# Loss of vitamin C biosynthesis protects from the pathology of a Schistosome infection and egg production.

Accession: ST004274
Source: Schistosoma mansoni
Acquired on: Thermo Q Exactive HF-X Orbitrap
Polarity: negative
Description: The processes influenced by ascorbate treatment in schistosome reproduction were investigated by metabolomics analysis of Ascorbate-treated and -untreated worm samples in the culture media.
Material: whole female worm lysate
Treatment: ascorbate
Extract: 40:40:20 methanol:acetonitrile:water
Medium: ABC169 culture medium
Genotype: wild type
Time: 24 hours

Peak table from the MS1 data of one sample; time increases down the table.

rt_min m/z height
10.17 554.123 2.1e5
10.17 209.030 1.9e5
10.17 174.947 1.8e5
10.17 139.007 1.3e5
10.17 397.002 1.3e5
10.17 334.090 1.1e5
10.17 173.957 9.3e4
10.19 178.973 1.2e5
10.19 390.982 1.2e5
10.21 164.981 4.2e5
10.21 258.921 1.3e5
10.21 232.979 1.2e5
10.21 101.062 1.1e5
10.23 402.011 1.3e6
10.23 588.075 1.1e6
10.23 172.958 8.8e5
10.23 181.045 3.3e5
10.23 175.025 2.2e5
10.23 181.009 1.6e5
10.23 328.925 1.4e5
10.23 215.033 1.4e5
10.23 423.993 1.1e5
10.23 121.005 1.1e5
10.23 170.833 1.0e5
10.23 77.040 1.0e5
10.25 154.062 1.5e6
10.25 165.023 2.9e5
10.25 170.997 1.5e5
10.25 406.902 1.5e5
10.25 336.899 1.3e5
10.25 237.092 1.3e5
10.25 121.054 1.1e5
10.27 208.935 2.9e5
10.27 348.105 1.7e5
10.27 610.057 1.0e5
10.29 275.089 1.4e6
10.29 101.024 1.4e6
10.29 165.059 4.0e5
10.29 440.132 2.4e5
10.29 174.041 1.2e5
10.29 219.563 1.2e5
10.29 362.121 9.6e4
10.29 248.973 9.3e4
10.31 194.906 6.1e5
10.31 262.963 5.6e5
10.31 191.020 3.8e5
10.31 164.979 3.1e5
10.31 340.940 1.5e5
10.31 243.062 1.3e5
10.31 202.943 1.2e5
10.31 195.906 9.9e4
10.31 250.948 9.5e4
10.33 288.959 5.3e5
10.33 90.995 4.3e5
10.33 288.950 3.4e5
10.33 290.957 2.0e5
10.33 366.937 1.9e5
10.33 287.963 1.5e5
10.33 125.900 1.5e5
10.33 165.057 1.4e5
10.33 272.883 1.3e5
10.33 200.986 1.3e5
10.33 287.953 1.1e5
10.33 198.992 1.0e5
10.34 88.988 9.0e5
10.34 270.925 5.1e5
10.34 226.942 3.0e5
10.34 200.945 2.6e5
10.34 210.972 2.0e5
10.34 233.155 9.3e4
10.36 206.968 2.8e5
10.36 216.919 2.1e5
10.36 158.009 1.9e5
10.36 184.989 1.1e5
10.38 304.935 1.6e5
10.40 135.971 1.5e6
10.40 168.981 5.7e5
10.40 165.022 2.6e5
10.40 173.082 1.4e5
10.40 358.841 9.7e4
10.42 194.876 4.9e5
10.42 196.885 2.8e5
10.42 175.937 1.9e5
10.42 259.840 1.5e5
10.42 198.919 1.2e5
10.42 338.855 1.1e5
10.44 232.883 1.0e6
10.44 168.989 9.9e5
10.44 79.957 9.4e5
10.44 254.894 2.7e5
10.44 156.998 2.2e5
10.44 254.865 1.3e5
10.44 95.980 1.1e5
10.44 576.757 1.1e5
10.44 198.950 9.3e4
10.44 262.987 9.3e4
10.44 178.913 9.3e4
10.46 176.917 1.0e6
10.46 336.859 1.0e6
10.46 97.959 8.7e5
10.46 195.927 7.9e5
10.46 472.782 4.8e5
10.46 456.808 4.2e5
10.46 352.833 4.1e5
10.46 218.905 3.4e5
10.46 134.916 3.2e5
10.46 488.756 1.7e5
10.46 608.705 1.7e5
10.46 592.731 1.7e5
10.46 314.877 1.7e5
10.46 312.894 1.1e5
10.46 368.807 1.0e5
10.46 330.851 1.0e5
10.46 239.060 9.6e4
10.48 178.963 2.9e5
10.48 225.424 2.1e5
10.48 236.884 1.9e5
10.48 308.048 1.3e5
10.48 212.075 1.2e5
10.48 185.155 1.0e5
10.50 114.056 2.8e6
10.50 194.878 4.2e5
10.50 194.937 1.8e5
10.50 225.426 1.8e5
10.50 385.975 1.3e5
10.50 374.815 1.0e5
10.50 217.948 9.6e4
10.52 101.061 2.1e6
10.52 604.070 1.2e6
10.52 218.944 4.9e5
10.52 238.891 2.2e5
10.52 260.873 1.4e5
10.52 298.922 9.3e4
10.54 252.915 1.3e6
10.54 254.911 1.6e5
10.54 276.847 1.5e5
10.54 253.914 1.3e5
10.54 94.993 1.2e5
10.54 330.892 1.0e5
10.56 138.971 1.7e6
10.56 270.925 6.0e5
10.56 114.936 1.6e5
10.56 288.959 1.5e5
10.56 136.991 1.4e5
10.57 261.073 1.6e6
10.57 96.969 1.5e6
10.57 164.980 3.3e5
10.57 205.035 2.2e5
10.57 535.080 1.7e5
10.57 165.015 1.7e5
10.57 336.899 1.6e5
10.57 288.950 1.3e5
10.59 114.056 2.3e6
10.59 247.057 1.5e6
10.59 229.047 4.7e5
10.59 165.015 2.3e5
10.59 325.184 1.8e5
10.59 113.036 1.8e5
10.59 132.030 1.7e5
10.59 195.906 1.5e5
10.59 139.007 1.4e5
10.59 202.943 1.3e5
10.59 165.025 1.2e5
10.59 229.954 9.6e4
10.61 156.991 1.5e6
10.61 272.883 2.2e5
10.61 170.997 1.3e5
10.61 170.833 1.1e5
10.61 307.080 1.1e5
10.61 268.997 1.0e5
10.63 165.023 2.1e5
10.63 210.932 1.5e5
10.63 198.954 1.2e5
10.65 208.935 3.1e5
10.67 154.062 1.6e6
10.67 165.015 2.1e5
10.67 116.972 1.1e5
10.67 220.945 1.1e5
10.69 78.959 1.3e6
10.69 194.906 1.1e6
10.69 216.981 8.1e5
10.69 358.089 1.9e5
10.69 178.973 1.1e5
10.69 174.041 1.0e5
10.71 96.970 1.4e6
10.71 101.062 1.4e5
10.73 226.942 1.4e5
10.73 232.925 1.4e5
10.73 501.955 1.2e5
10.73 237.092 1.2e5
10.73 255.225 1.0e5
10.73 255.157 1.0e5
10.75 179.056 1.6e6
10.75 244.952 3.9e5
10.75 191.022 3.6e5
10.75 296.999 3.5e5
10.75 322.930 1.5e5
10.75 312.973 1.4e5
10.75 346.056 9.7e4
10.77 192.023 2.1e6
